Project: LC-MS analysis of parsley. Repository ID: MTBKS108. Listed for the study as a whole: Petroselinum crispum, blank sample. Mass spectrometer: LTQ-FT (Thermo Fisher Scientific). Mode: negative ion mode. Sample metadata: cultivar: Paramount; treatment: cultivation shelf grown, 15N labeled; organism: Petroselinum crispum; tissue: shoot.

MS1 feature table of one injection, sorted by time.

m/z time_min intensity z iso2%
491.1618 13.70 5.6e4 1 -
209.0652 13.70 4.5e4 - -
617.1336 13.70 3.8e4 - -
431.1044 13.70 2.7e4 - -
385.1351 13.70 2.7e4 - -
223.0458 13.70 2.2e4 - -
383.0831 13.73 7.9e4 1 -
209.0658 13.73 5.8e4 - -
471.0758 13.73 3.0e4 - -
547.1516 13.73 2.9e4 - -
251.0409 13.73 2.1e4 - -
893.2987 13.76 7.2e4 1 -
1047.2439 13.76 4.5e4 - -
749.0471 13.76 4.0e4 - -
267.0721 13.76 3.0e4 - -
1091.1642 13.76 2.1e4 - -
477.1460 13.79 9.6e4 - -
389.1299 13.79 7.6e4 - -
523.1882 13.79 2.2e4 - -
563.1829 13.82 7.7e4 - -
771.2416 13.82 3.4e4 - -
813.2514 13.82 2.4e4 - -
603.1778 13.86 1.1e5 1 -
637.1829 13.86 1.1e5 - -
779.2090 13.86 8.9e4 - -
841.2450 13.86 7.3e4 - -
769.2242 13.86 6.7e4 - -
1123.3414 13.86 5.8e4 - -
649.1825 13.86 5.3e4 - -
614.1872 13.86 4.9e4 - -
663.1986 13.86 3.9e4 - -
133.0138 13.86 3.7e4 - -
487.1304 13.86 2.9e4 - -
693.1562 13.86 2.4e4 - -
175.0250 13.88 1.2e5 - -
845.1121 13.88 1.1e5 - -
497.1144 13.88 9.3e4 1 -
443.1037 13.88 7.1e4 - -
737.2346 13.88 6.9e4 1 -
959.6913 13.88 6.5e4 - -
